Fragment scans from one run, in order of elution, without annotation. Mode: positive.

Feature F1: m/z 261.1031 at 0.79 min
peak_mz = [223.057,224.982,215.026,259.126,236.889,163.917,209.069]
height = [999,922,661,615,569,554,554]

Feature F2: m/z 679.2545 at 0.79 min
peak_mz = [365.135,337.106,366.140,338.115]
height = [999,491,193,116]

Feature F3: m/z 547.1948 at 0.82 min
peak_mz = [337.104,233.079,338.106,339.113]
height = [999,156,120,44]

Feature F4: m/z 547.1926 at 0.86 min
peak_mz = [337.105,338.104,233.081,337.018]
height = [999,208,154,45]

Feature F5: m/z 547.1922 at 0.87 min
peak_mz = [337.104,338.105,233.076,339.108]
height = [999,260,128,46]

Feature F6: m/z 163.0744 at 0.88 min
peak_mz = [105.033]
height = [999]

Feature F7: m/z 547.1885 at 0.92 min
peak_mz = [337.102,338.111,338.075,233.073,337.044,339.085,272.092]
height = [999,203,171,110,84,46,43]

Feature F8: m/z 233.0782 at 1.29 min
peak_mz = [231.079]
height = [999]

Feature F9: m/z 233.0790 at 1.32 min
peak_mz = [233.082,155.317]
height = [999,27]

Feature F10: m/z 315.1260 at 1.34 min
peak_mz = [149.062,149.967,148.999,149.030,105.036,157.083,150.063,290.077]
height = [999,247,215,172,146,123,100,89]

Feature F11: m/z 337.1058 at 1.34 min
peak_mz = [337.104,337.049,337.402]
height = [999,133,10]

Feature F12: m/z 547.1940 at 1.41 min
peak_mz = [337.096,338.114,233.086,234.081,338.083,337.040,337.164,406.979,339.108,333.006]
height = [999,334,174,130,126,84,82,76,71,66]

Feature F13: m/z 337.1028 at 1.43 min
peak_mz = [337.104,335.175]
height = [999,58]

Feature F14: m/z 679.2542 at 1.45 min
peak_mz = [365.129,337.099,366.141,365.085,338.108,366.108,337.027,339.109,336.705,354.901,362.932,367.404,451.075,367.153]
height = [999,859,428,295,236,122,120,120,100,87,62,62,50,40]

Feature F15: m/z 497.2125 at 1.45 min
peak_mz = [337.108,338.104,261.109,260.849,295.105,339.058,337.313,220.797]
height = [999,255,180,140,94,65,60,43]

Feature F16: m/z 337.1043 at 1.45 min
peak_mz = [337.100]
height = [999]

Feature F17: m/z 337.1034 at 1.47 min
peak_mz = [337.101,337.337]
height = [999,37]

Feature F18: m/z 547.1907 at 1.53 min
peak_mz = [337.106,338.078,338.106,337.072,233.082,105.028,234.067,310.023,233.032,245.007,355.114,543.432,339.059,505.241]
height = [999,346,316,248,181,154,111,102,92,87,79,79,75,60]

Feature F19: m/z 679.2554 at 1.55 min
peak_mz = [365.134,337.102,366.141,365.038,337.042,376.067,338.084,338.114,365.009,366.073,372.071,320.224,367.135,337.288]
height = [999,891,302,127,123,88,87,85,85,81,75,72,60,55]

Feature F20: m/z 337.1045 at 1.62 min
peak_mz = [337.101,170.860,332.880]
height = [999,34,20]

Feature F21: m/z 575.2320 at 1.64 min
peak_mz = [365.133,337.110,261.101,338.092,366.129,337.067,222.001,233.077,259.023,444.076,377.316,365.072,541.043,293.079]
height = [999,519,247,205,177,152,99,81,75,74,63,60,54,53]

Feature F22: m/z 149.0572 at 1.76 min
peak_mz = [149.059,132.007,131.983,105.035]
height = [999,185,125,109]

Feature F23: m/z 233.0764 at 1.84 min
peak_mz = [233.075,168.103]
height = [999,60]

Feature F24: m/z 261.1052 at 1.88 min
peak_mz = [261.108,261.037,260.932,261.291,261.314]
height = [999,217,145,41,41]

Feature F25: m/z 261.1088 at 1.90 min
peak_mz = [261.107,225.142,245.117]
height = [999,83,45]

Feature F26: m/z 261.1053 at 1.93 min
peak_mz = [261.107,232.117,101.062]
height = [999,138,121]

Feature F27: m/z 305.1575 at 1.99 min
peak_mz = [205.041,303.111,107.069,303.143,255.052,281.004]
height = [999,971,913,828,685,342]

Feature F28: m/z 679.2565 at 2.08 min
peak_mz = [365.132,337.106,366.133,365.081,338.091,338.110,337.012,365.034,366.050,308.006]
height = [999,518,259,119,75,75,63,47,46,40]

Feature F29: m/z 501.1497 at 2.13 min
peak_mz = [181.049,185.105,360.167,337.102,307.075,179.001,261.086,261.120,346.039,312.111,262.111]
height = [999,985,888,833,819,736,583,514,486,458,361]

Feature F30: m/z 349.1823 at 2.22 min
peak_mz = [349.178,185.081,85.024,186.030,244.101,243.091,257.123,151.107,186.071,283.074,307.083,105.034,179.009,305.180]
height = [999,321,134,114,105,103,97,91,85,81,68,62,62,46]

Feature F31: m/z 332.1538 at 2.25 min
peak_mz = [149.060,313.096,167.080,149.028,105.022,105.035,150.077,239.778,243.075]
height = [999,348,287,245,199,195,176,54,42]

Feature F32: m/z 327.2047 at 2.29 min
peak_mz = [327.201,133.088,177.117,320.243,325.183,303.286,221.143,308.152,286.284]
height = [999,299,135,108,108,100,74,69,40]

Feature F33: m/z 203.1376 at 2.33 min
peak_mz = [203.138,142.126,143.110,171.159,185.089]
height = [999,121,113,80,68]

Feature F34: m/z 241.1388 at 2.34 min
peak_mz = [164.089]
height = [999]

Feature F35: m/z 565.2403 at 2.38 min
peak_mz = [251.123,337.100,251.072,281.116,252.085,234.078,337.193,470.227,145.068,338.126,262.883,181.034,247.096,547.204]
height = [999,726,216,195,171,163,144,134,131,131,128,123,123,123]

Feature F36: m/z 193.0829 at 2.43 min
peak_mz = [193.083,166.130,82.065]
height = [999,242,48]

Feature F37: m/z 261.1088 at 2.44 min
peak_mz = [261.106,216.068,243.159,245.138,90.938,103.002]
height = [999,218,116,66,63,47]

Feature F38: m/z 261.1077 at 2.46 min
peak_mz = [261.109,191.143]
height = [999,66]

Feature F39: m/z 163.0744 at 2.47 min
peak_mz = [163.073,105.036]
height = [999,609]

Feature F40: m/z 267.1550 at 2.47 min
peak_mz = [267.152,249.114,249.044,207.082,169.051,220.051,249.087,110.976,191.076,178.033,250.143,250.100,231.115]
height = [999,816,191,144,136,129,129,124,119,114,104,87,69]

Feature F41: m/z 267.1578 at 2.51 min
peak_mz = [267.154,223.094,172.076,171.120,197.012,214.995,249.108,251.120,133.080,175.153,263.845]
height = [999,182,145,137,130,128,115,98,83,79,44]

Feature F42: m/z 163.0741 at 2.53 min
peak_mz = [163.073,105.035,109.099,140.061,106.033]
height = [999,567,160,154,80]

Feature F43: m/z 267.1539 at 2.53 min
peak_mz = [267.153,250.131,263.082,251.204,265.140,178.942]
height = [999,83,68,58,56,50]

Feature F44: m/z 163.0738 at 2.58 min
peak_mz = [163.073,91.049]
height = [999,118]

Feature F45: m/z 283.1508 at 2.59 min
peak_mz = [214.990,207.105,259.128,215.020,263.134,111.077,264.197,198.021,149.134,265.248,167.142,281.107,222.224,265.141]
height = [999,883,866,816,816,766,766,749,682,682,666,599,516,500]

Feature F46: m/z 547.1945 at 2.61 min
peak_mz = [337.106,338.108,233.080,365.148,234.070,337.030]
height = [999,251,136,65,59,59]

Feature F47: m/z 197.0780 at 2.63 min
peak_mz = [97.069,121.060]
height = [999,431]

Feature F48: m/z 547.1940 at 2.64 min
peak_mz = [337.104,233.077,338.105,337.037,213.043,181.049,154.138]
height = [999,146,130,80,48,45,41]

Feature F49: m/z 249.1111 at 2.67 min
peak_mz = [249.109,95.084,204.062,187.082,199.068,177.052,203.066,189.108,172.056,131.085,159.068,197.778,219.096,228.036]
height = [999,104,90,86,84,81,81,80,74,72,71,69,66,65]

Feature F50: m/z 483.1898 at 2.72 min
peak_mz = [181.052,481.237,266.131,207.097,285.127,137.021,223.084,267.050,157.048,432.126,187.121,260.124,338.115,205.081]
height = [999,367,279,272,268,250,246,235,228,228,224,224,224,206]

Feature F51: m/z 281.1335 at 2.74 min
peak_mz = [281.131,220.089,279.120,161.086,167.074,211.016,236.069,93.073,169.090,264.235,219.108,179.183,252.117,273.066]
height = [999,275,242,212,191,191,185,159,155,155,135,132,126,117]

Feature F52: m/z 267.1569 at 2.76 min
peak_mz = [237.114,164.061,249.066,249.099,251.206,212.089,261.995,212.909,264.919,191.111,265.185]
height = [999,943,925,777,758,740,721,555,481,444,222]

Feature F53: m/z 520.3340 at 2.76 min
peak_mz = [503.305,337.097,89.052,133.089,281.110,504.322,173.132,323.141,261.101,391.137,327.091,327.192,283.182,309.140]
height = [999,494,232,185,183,167,160,144,141,139,127,127,123,123]

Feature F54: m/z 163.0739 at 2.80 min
peak_mz = [163.076,105.033]
height = [999,377]

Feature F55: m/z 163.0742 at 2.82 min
peak_mz = [163.072,105.035,118.058]
height = [999,245,133]

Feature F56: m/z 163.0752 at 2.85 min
peak_mz = [163.072,105.032,106.038,105.927]
height = [999,405,118,94]

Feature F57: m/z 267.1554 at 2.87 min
peak_mz = [267.153,249.111,204.078,249.148,250.113,131.086,223.058,248.124,204.003,175.075,157.038,90.083,205.086,92.032]
height = [999,600,99,94,69,65,61,60,59,58,55,51,51,50]

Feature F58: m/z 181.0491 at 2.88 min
peak_mz = [181.047,93.068,154.062,135.165,159.960,162.964]
height = [999,122,89,79,22,18]

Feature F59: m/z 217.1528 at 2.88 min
peak_mz = [217.154,85.043,105.027,98.093,180.103,120.065,142.110,183.091,157.127,157.110,196.962,114.127]
height = [999,112,82,77,65,63,59,49,48,43,41,36]

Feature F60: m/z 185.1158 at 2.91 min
peak_mz = [85.027,165.073,125.012,167.108,167.057,139.110,122.104]
height = [999,890,766,671,630,588,493]

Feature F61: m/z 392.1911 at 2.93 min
peak_mz = [260.148,261.154,233.078,158.993,168.043,177.085,193.159,193.079,281.156,227.116,195.085,343.118,172.064,220.092]
height = [999,393,271,252,217,217,217,214,198,172,166,166,163,163]

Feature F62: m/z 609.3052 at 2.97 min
peak_mz = [267.153,365.138,268.163,267.115,268.125,365.079]
height = [999,154,121,119,48,42]

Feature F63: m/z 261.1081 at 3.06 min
peak_mz = [261.106,105.031,242.145,207.144,217.028,189.127,237.936,143.103,117.049,231.039]
height = [999,79,70,63,61,58,55,46,39,39]

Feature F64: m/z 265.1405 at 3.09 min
peak_mz = [265.140,159.084,205.052,195.094,167.206,247.058,173.035,249.151,160.799,249.133,263.068,217.089,207.143,246.081]
height = [999,36,32,32,31,27,26,24,24,21,21,19,18,17]

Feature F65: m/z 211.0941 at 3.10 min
peak_mz = [211.093,149.060,98.984,193.161,105.033,109.102,197.012,150.056,149.011,165.015,105.007,114.097,160.993,150.135]
height = [999,402,87,74,71,71,51,34,30,26,25,24,21,21]

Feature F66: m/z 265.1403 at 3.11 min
peak_mz = [265.138,207.093,197.018,217.094,250.113,205.081,99.042,247.082,231.128,174.057,150.076,249.151,228.059,209.099]
height = [999,69,66,60,56,56,50,49,47,46,43,43,41,35]

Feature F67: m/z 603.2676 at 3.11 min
peak_mz = [365.122,415.164,416.150,263.078,366.138,337.091,181.043,401.145,291.093,337.015,447.186,259.160,263.029,459.128]
height = [999,882,440,326,313,303,260,230,223,216,213,206,196,193]

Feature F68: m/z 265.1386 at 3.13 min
peak_mz = [265.137,249.146,171.083,229.145,247.175,249.104,161.093,189.127,206.051,99.064,163.141,207.145,234.988,235.094]
height = [999,38,23,23,22,21,21,21,21,20,19,18,18,17]

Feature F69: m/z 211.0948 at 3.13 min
peak_mz = [149.056,211.092,105.033,161.022,193.125,150.049,98.983,193.063,201.083]
height = [999,667,460,210,192,143,134,97,94]

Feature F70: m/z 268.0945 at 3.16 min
peak_mz = [249.109,81.069,209.107,161.031,95.086,233.124,249.128,249.161,107.052,213.134,123.118,235.049,245.001,234.133]
height = [999,977,881,741,709,655,644,644,569,558,526,526,526,462]

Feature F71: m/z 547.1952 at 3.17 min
peak_mz = [337.105,338.109,233.077]
height = [999,173,152]

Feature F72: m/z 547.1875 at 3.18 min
peak_mz = [337.103,338.106,233.072]
height = [999,181,114]

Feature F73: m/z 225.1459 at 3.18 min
peak_mz = [225.145,209.155,207.138,109.103,97.037,207.116,208.099,191.134,161.972,195.030,121.092,181.128,161.089,188.854]
height = [999,149,146,97,96,81,81,78,66,57,55,55,53,25]

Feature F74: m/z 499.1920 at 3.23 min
peak_mz = [499.187,261.115,412.150,383.065,415.153,183.990,292.123,446.263,248.055,123.048,233.113,169.045,455.112,497.107]
height = [999,270,155,153,148,124,117,115,103,101,96,94,94,92]

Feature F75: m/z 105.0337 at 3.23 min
peak_mz = [105.034,105.061]
height = [999,115]

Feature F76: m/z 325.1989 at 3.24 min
peak_mz = [301.070,278.013,168.076,203.011,214.118,285.272,281.127,323.088,159.110,305.139,218.083,223.107,281.214,307.137]
height = [999,808,797,723,669,531,489,468,446,436,404,404,393,361]

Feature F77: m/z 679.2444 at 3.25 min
peak_mz = [365.132,337.108,366.136,338.099,366.076,181.051,343.103,243.101,233.069,367.112,364.836,364.163,328.103,230.058]
height = [999,630,259,169,100,92,73,64,61,54,49,49,48,46]

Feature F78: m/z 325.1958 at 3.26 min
peak_mz = [325.199,149.059,221.090,219.081,191.072,145.101,267.052,127.074,323.176,209.142,222.074,323.141,285.054,306.140]
height = [999,409,248,232,218,182,174,160,155,141,138,138,135,127]

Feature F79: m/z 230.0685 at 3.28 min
peak_mz = [230.067,215.023,105.033,197.013,150.063,160.990,106.033,212.099,207.051,149.058,145.014,163.026,151.064,178.995]
height = [999,911,895,339,277,226,193,154,145,127,125,120,118,102]

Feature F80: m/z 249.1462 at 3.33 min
peak_mz = [173.097,197.009,215.025,203.085,213.118,163.075,203.033,233.123,247.086,221.032,171.118,207.070,230.130,193.128]
height = [999,909,850,761,731,715,686,656,611,566,522,492,462,253]

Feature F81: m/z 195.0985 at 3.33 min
peak_mz = [195.101,95.043]
height = [999,28]

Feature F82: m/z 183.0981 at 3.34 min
peak_mz = [183.096,97.052,169.050,175.026,113.949,160.956,159.961,141.957]
height = [999,168,156,138,116,100,84,57]

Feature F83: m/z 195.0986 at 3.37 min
peak_mz = [195.098,125.067]
height = [999,77]

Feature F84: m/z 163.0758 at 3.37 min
peak_mz = [105.033,105.183]
height = [999,65]

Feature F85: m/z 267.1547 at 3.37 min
peak_mz = [267.155,234.193,247.066,259.081,192.037,249.139,99.077,203.029,215.028,144.088,155.082,209.116,251.033,214.100]
height = [999,144,132,122,120,106,92,92,92,90,86,84,84,70]

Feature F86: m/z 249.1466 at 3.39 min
peak_mz = [249.144,215.021,97.032,149.072,133.100,187.112,219.173,231.147,239.098]
height = [999,94,80,69,62,60,55,53,34]

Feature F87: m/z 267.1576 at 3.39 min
peak_mz = [125.043,105.047,230.160,249.110,111.122,249.163,221.148,171.120,231.195]
height = [999,841,816,658,609,572,524,512,134]

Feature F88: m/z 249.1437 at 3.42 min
peak_mz = [249.147,215.026,171.109,99.081,179.004,175.069,107.086,161.130,247.127,149.053,143.005]
height = [999,348,177,168,151,148,142,133,125,87,64]

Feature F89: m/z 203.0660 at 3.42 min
peak_mz = [201.078,125.092,178.976]
height = [999,843,545]

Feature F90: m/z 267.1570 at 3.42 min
peak_mz = [189.083,124.051,206.117,227.067,250.144,190.094,178.100,154.907,197.023,249.087,209.115,253.045,249.146,241.076]
height = [999,789,763,749,736,723,657,631,631,565,552,513,460,355]

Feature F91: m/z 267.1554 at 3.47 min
peak_mz = [267.154,191.018,175.014,249.134,226.064,156.841,207.054,125.074,183.103,197.005,130.053]
height = [999,134,101,99,83,75,62,60,59,54,53]

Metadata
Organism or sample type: Homo sapiens
Mass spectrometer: maXis
Preparation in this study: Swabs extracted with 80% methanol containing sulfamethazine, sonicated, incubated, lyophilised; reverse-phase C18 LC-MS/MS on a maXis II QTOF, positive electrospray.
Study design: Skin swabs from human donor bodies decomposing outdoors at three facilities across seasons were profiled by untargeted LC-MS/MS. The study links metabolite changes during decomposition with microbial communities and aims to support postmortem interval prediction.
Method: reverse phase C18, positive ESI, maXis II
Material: skin swab
Extract: 80% methanol
Clinical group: deceased
Treatment: decomposition of donor body outdoors
Data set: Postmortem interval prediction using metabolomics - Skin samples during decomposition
